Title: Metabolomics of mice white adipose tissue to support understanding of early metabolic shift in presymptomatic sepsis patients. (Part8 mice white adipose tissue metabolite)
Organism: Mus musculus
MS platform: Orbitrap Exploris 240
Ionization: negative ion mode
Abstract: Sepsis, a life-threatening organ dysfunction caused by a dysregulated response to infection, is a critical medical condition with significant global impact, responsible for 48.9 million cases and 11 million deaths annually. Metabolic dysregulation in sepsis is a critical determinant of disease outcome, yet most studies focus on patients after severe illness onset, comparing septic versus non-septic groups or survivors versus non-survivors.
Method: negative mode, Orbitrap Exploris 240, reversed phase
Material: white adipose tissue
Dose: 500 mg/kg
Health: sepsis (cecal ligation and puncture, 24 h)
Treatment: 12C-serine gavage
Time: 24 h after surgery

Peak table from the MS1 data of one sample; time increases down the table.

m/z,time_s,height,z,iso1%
343.893,735,3.2e4,-,-
251.915,735,2.7e4,-,-
860.678,735,2.6e4,-,-
175.962,736,7.7e4,-,-
288.936,736,4.3e4,-,-
539.826,736,2.8e4,-,-
171.947,736,2.7e4,-,-
178.904,736,3.7e4,-,-
187.873,736,3.0e4,-,-
535.807,736,2.8e4,-,-
325.907,737,4.2e4,-,-
206.855,737,3.8e4,-,-
214.880,737,3.8e4,-,-
178.960,737,3.5e4,-,-
306.908,737,3.3e4,-,-
173.876,737,3.1e4,-,-
330.827,737,2.9e4,-,-
227.887,737,2.7e4,-,-
236.920,737,2.6e4,-,-
102.934,738,7.1e4,-,-
166.994,738,3.5e4,-,-
598.854,738,3.4e4,-,-
100.953,738,3.0e4,-,-
208.977,738,3.5e4,-,-
141.868,738,3.5e4,-,-
538.802,738,3.4e4,-,-
403.849,738,3.0e4,-,-
340.203,738,2.8e4,-,-
557.813,738,2.7e4,-,-
793.691,739,3.7e4,-,-
414.852,739,3.2e4,-,-
641.777,739,3.2e4,-,-
602.765,739,3.0e4,-,-
318.891,739,3.0e4,-,-
678.797,739,2.8e4,-,-
174.961,739,2.7e4,-,-
172.894,740,4.7e4,-,-
402.851,740,2.6e4,-,-
462.878,740,7.3e4,-,-
186.934,740,3.6e4,-,-
538.826,740,3.3e4,-,-
260.902,740,3.0e4,-,-
127.942,740,2.8e4,-,-
199.887,741,4.8e4,-,-
297.925,741,4.0e4,-,-
147.939,741,3.2e4,-,-
483.792,741,2.7e4,-,-
756.740,742,3.5e4,-,-
450.842,742,3.4e4,-,-
284.878,742,2.6e4,-,-
219.951,742,1.1e5,-,-
669.749,742,4.3e4,-,-
262.858,742,3.3e4,-,-
367.877,742,3.0e4,-,-
553.876,742,2.7e4,-,-
166.920,742,2.6e4,-,-
582.881,742,2.6e4,-,-
221.842,742,2.6e4,-,-
384.874,743,3.8e4,-,-
146.884,743,3.5e4,-,-
182.902,744,3.7e4,-,-
141.936,744,3.4e4,-,-
452.923,744,3.3e4,-,-
203.074,744,3.2e4,-,-
535.807,744,2.8e4,-,-
102.933,744,7.5e4,-,-
189.940,744,3.4e4,-,-
402.851,744,3.2e4,-,-
347.841,744,3.2e4,-,-
256.921,745,3.6e4,-,-
330.899,745,3.1e4,-,-
678.796,745,3.0e4,-,-
261.881,745,2.7e4,-,-
121.904,746,6.6e4,-,-
454.135,746,5.0e4,-,-
290.890,746,3.5e4,-,-
606.788,746,3.3e4,-,-
344.864,746,3.2e4,-,-
417.849,746,3.1e4,-,-
131.944,746,2.9e4,-,-
464.164,746,5.8e4,-,-
191.946,746,3.4e4,-,-
276.896,746,3.2e4,-,-
480.793,746,2.8e4,-,-
463.890,747,3.3e4,-,-
602.764,747,2.9e4,-,-
404.954,747,2.8e4,-,-
219.951,748,9.7e4,-,-
414.851,748,3.4e4,-,-
690.750,748,3.2e4,-,-
246.908,748,3.4e4,-,-
339.859,748,3.3e4,-,-
822.727,748,2.9e4,-,-
340.203,748,2.8e4,-,-
174.961,748,2.7e4,-,-
102.934,749,7.5e4,-,-
297.925,749,4.7e4,-,-
450.843,749,3.2e4,-,-
617.768,749,3.0e4,-,-
187.873,749,2.8e4,-,-
223.901,749,1.0e5,-,-
132.923,749,4.0e4,-,-
136.872,749,3.2e4,-,-
553.875,749,2.9e4,-,-
582.881,749,2.8e4,-,-
722.793,750,2.8e4,-,-
405.849,750,2.6e4,-,-
146.943,750,2.6e4,-,-
318.798,751,4.2e4,-,-
237.959,751,3.0e4,-,-
227.887,751,2.9e4,-,-
437.814,751,2.8e4,-,-
488.808,751,2.7e4,-,-
372.901,751,3.7e4,-,-
778.711,751,3.0e4,-,-
248.922,751,3.0e4,-,-
570.845,751,2.8e4,-,-
556.720,752,3.8e4,-,-
355.849,752,3.6e4,-,-
165.894,752,3.3e4,-,-
319.890,752,3.3e4,-,-
266.896,752,3.1e4,-,-
264.889,752,3.0e4,-,-
275.879,752,2.8e4,-,-
357.922,753,4.3e4,-,-
541.824,753,4.2e4,-,-
89.941,753,3.4e4,-,-
527.808,753,3.3e4,-,-
119.033,753,2.9e4,-,-
314.848,753,2.8e4,-,-
100.905,753,2.6e4,-,-
672.780,753,4.4e4,-,-
418.845,753,3.8e4,-,-
790.698,753,3.7e4,-,-
468.816,754,4.0e4,-,-
123.911,754,3.9e4,-,-
204.974,754,3.6e4,-,-
394.817,755,3.7e4,-,-
335.881,755,2.9e4,-,-
181.908,755,2.9e4,-,-
223.901,755,1.1e5,-,-
102.933,755,7.3e4,-,-
539.825,755,4.1e4,-,-
83.931,755,4.0e4,-,-
324.908,755,3.7e4,-,-
260.902,755,3.7e4,-,-
204.897,755,3.2e4,-,-
159.008,755,3.1e4,-,-
251.915,755,3.1e4,-,-
236.880,755,2.7e4,-,-
608.735,755,2.6e4,-,-
793.690,756,4.8e4,-,-
158.939,756,4.1e4,-,-
127.942,756,3.5e4,-,-
216.870,756,3.4e4,-,-
244.884,756,3.4e4,-,-
171.947,756,3.2e4,-,-
690.750,756,3.1e4,-,-
333.864,756,3.1e4,-,-
157.863,756,2.9e4,-,-
328.891,756,2.8e4,-,-
320.833,757,3.7e4,-,-
402.851,757,3.0e4,-,-
215.862,757,2.8e4,-,-
450.843,757,4.0e4,-,-
147.935,757,3.7e4,-,-
535.807,757,3.7e4,-,-
343.893,757,3.6e4,-,-
214.880,757,3.4e4,-,-
624.707,757,3.4e4,-,-
766.695,757,3.2e4,-,-
538.826,757,3.1e4,-,-
117.000,758,3.2e4,-,-
193.839,758,2.7e4,-,-
219.951,759,1.2e5,-,-
102.934,759,7.6e4,-,-
407.879,759,4.2e4,-,-
285.853,759,3.2e4,-,-
168.836,759,3.0e4,-,-
236.920,759,2.8e4,-,-
477.778,760,4.4e4,-,-
191.946,760,3.1e4,-,-
173.876,761,3.1e4,-,-
515.823,761,4.3e4,-,-
488.779,761,3.2e4,-,-
744.783,761,3.1e4,-,-
128.871,761,2.9e4,-,-
305.861,762,5.0e4,-,-
579.812,762,3.8e4,-,-
452.923,762,3.5e4,-,-
257.920,763,4.6e4,-,-
594.838,763,3.6e4,-,-
318.891,763,3.2e4,-,-
602.765,763,3.0e4,-,-
159.008,763,2.8e4,-,-
131.944,763,2.6e4,-,-
221.842,763,2.8e4,-,-
147.942,764,3.5e4,-,-
611.717,764,3.5e4,-,-
190.923,764,2.9e4,-,-
215.862,764,2.8e4,-,-
174.926,765,3.7e4,-,-
616.768,765,3.7e4,-,-
750.723,765,3.3e4,-,-
187.098,765,3.3e4,-,-
612.749,765,3.2e4,-,-
333.864,765,3.0e4,-,-
306.908,765,2.8e4,-,-
223.951,765,3.6e4,-,-
790.696,765,3.5e4,-,-
260.902,765,3.5e4,-,-
236.880,765,3.2e4,-,-
146.943,765,2.8e4,-,-
722.792,765,2.7e4,-,-
219.950,766,9.7e4,-,-
146.884,766,4.2e4,-,-
418.847,766,4.0e4,-,-
372.901,766,3.7e4,-,-
539.826,766,3.4e4,-,-
756.740,766,2.9e4,-,-
123.911,766,2.8e4,-,-
178.961,767,3.9e4,-,-
483.792,767,3.2e4,-,-
390.873,767,4.6e4,-,-
748.724,767,4.2e4,-,-
544.819,767,3.8e4,-,-
579.812,767,3.2e4,-,-
290.890,768,3.4e4,-,-
530.792,768,3.4e4,-,-
162.934,768,3.0e4,-,-
369.877,768,2.6e4,-,-
519.778,769,4.4e4,-,-
218.952,769,4.3e4,-,-
131.944,769,3.5e4,-,-
174.865,769,2.6e4,-,-
102.934,769,7.5e4,-,-
212.921,769,5.7e4,-,-
119.033,769,3.6e4,-,-
450.843,769,2.9e4,-,-
264.889,769,2.6e4,-,-
101.981,770,4.4e4,-,-
186.888,770,3.1e4,-,-
256.955,770,2.7e4,-,-
466.796,770,2.7e4,-,-
617.768,770,3.0e4,-,-
134.988,771,3.1e4,-,-
402.851,771,2.9e4,-,-
437.814,771,2.8e4,-,-
100.905,771,2.7e4,-,-
511.829,772,7.3e4,-,-
260.917,772,5.3e4,-,-
778.711,772,3.8e4,-,-
248.922,772,4.4e4,-,-
538.802,772,3.8e4,-,-
690.749,772,3.6e4,-,-
667.704,772,3.6e4,-,-
174.951,772,3.2e4,-,-
488.808,772,2.7e4,-,-
318.891,772,2.6e4,-,-
601.792,772,2.6e4,-,-
189.889,773,3.4e4,-,-
176.949,773,3.4e4,-,-
557.871,774,4.5e4,-,-
308.864,774,3.9e4,-,-
147.939,774,3.7e4,-,-
507.876,774,3.6e4,-,-
214.926,774,2.6e4,-,-
325.907,774,4.0e4,-,-
203.074,774,3.5e4,-,-
344.864,774,3.1e4,-,-
276.896,775,3.9e4,-,-
517.779,775,3.4e4,-,-
285.853,775,3.1e4,-,-
237.959,775,2.6e4,-,-
404.955,776,3.7e4,-,-
522.776,776,3.6e4,-,-
363.882,776,3.2e4,-,-
860.678,776,2.8e4,-,-
304.915,776,4.9e4,-,-
165.894,776,3.8e4,-,-
260.902,776,3.1e4,-,-
553.877,776,3.1e4,-,-
201.867,776,2.7e4,-,-
426.103,776,2.7e4,-,-
641.776,776,2.6e4,-,-
130.939,776,2.6e4,-,-
223.901,777,1.2e5,-,-
463.890,777,3.8e4,-,-
450.842,777,3.8e4,-,-
330.827,777,3.4e4,-,-
221.843,777,3.3e4,-,-
227.887,777,2.7e4,-,-
219.951,778,1.2e5,-,-
673.742,778,4.7e4,-,-
766.695,778,3.3e4,-,-
264.889,778,3.1e4,-,-
793.691,778,4.5e4,-,-
403.849,778,3.9e4,-,-
256.867,778,3.4e4,-,-
189.940,778,3.0e4,-,-
191.932,779,5.9e4,-,-
166.994,779,2.8e4,-,-
290.890,779,2.6e4,-,-
350.858,780,3.0e4,-,-
102.934,780,8.3e4,-,-
250.884,780,4.6e4,-,-
208.977,780,3.1e4,-,-
219.951,781,8.9e4,-,-
766.053,781,5.8e4,-,-
487.170,781,4.6e4,-,-
238.858,781,4.3e4,-,-
266.896,781,3.8e4,-,-
218.868,781,3.3e4,-,-
611.717,781,2.7e4,-,-
536.166,782,5.2e4,-,-
756.025,782,4.2e4,-,-
748.724,782,3.5e4,-,-
333.864,782,3.1e4,-,-
305.910,782,3.0e4,-,-
602.764,782,2.8e4,-,-
474.192,782,7.5e4,-,-
306.908,782,3.2e4,-,-
204.974,782,3.0e4,-,-
167.923,782,2.8e4,-,-
327.906,783,3.2e4,-,-
147.935,783,2.8e4,-,-
136.872,783,2.6e4,-,-
518.831,784,4.4e4,-,-
251.915,784,4.3e4,-,-
159.887,784,4.1e4,-,-
690.750,784,3.4e4,-,-
462.877,784,6.5e4,-,-
507.876,784,4.0e4,-,-
256.921,784,3.8e4,-,-
793.691,785,4.5e4,-,-
463.891,785,3.9e4,-,-
186.934,785,3.7e4,-,-
328.891,785,2.9e4,-,-
147.947,786,4.6e4,-,-
114.949,786,4.0e4,-,-
466.795,786,2.9e4,-,-
128.871,786,2.8e4,-,-
241.914,786,5.1e4,-,-
598.854,786,3.5e4,-,-
126.905,786,3.3e4,-,-
488.779,786,3.3e4,-,-
397.138,786,3.2e4,-,-
178.961,786,3.2e4,-,-
142.929,786,3.0e4,-,-
324.908,786,2.8e4,-,-
288.936,787,4.2e4,-,-
176.949,787,3.5e4,-,-
219.951,788,9.8e4,-,-
102.934,788,9.4e4,-,-
624.708,788,3.6e4,-,-
616.768,788,3.4e4,-,-
398.887,788,3.0e4,-,-
766.695,789,3.2e4,-,-
346.864,790,4.4e4,-,-
392.893,790,3.6e4,-,-
83.931,790,3.1e4,-,-
178.949,790,2.8e4,-,-
102.934,790,7.9e4,-,-
165.844,790,3.8e4,-,-
256.867,790,3.7e4,-,-
208.977,790,3.6e4,-,-
679.705,790,3.3e4,-,-
204.974,790,3.0e4,-,-
285.853,790,2.8e4,-,-
357.922,791,4.1e4,-,-
579.812,791,3.9e4,-,-
343.893,791,3.7e4,-,-
146.884,791,3.0e4,-,-
173.876,791,2.6e4,-,-
223.901,792,1.3e5,-,-
219.950,792,1.0e5,-,-
622.707,792,7.0e4,-,-
611.717,792,3.8e4,-,-
402.851,792,2.7e4,-,-
203.074,792,2.6e4,-,-
251.938,792,4.5e4,-,-
164.895,792,3.5e4,-,-
251.915,792,3.0e4,-,-
394.817,792,2.7e4,-,-
318.798,793,4.4e4,-,-
321.872,793,3.4e4,-,-
464.803,794,4.4e4,-,-
274.960,794,4.3e4,-,-
174.952,794,3.3e4,-,-
221.842,794,2.6e4,-,-
325.906,794,3.2e4,-,-
192.890,795,4.0e4,-,-
748.724,795,3.6e4,-,-
463.890,795,3.6e4,-,-
260.902,795,2.9e4,-,-
319.890,796,3.2e4,-,-
678.796,796,3.0e4,-,-
330.827,796,2.7e4,-,-
219.951,796,1.1e5,-,-
175.942,796,6.0e4,-,-
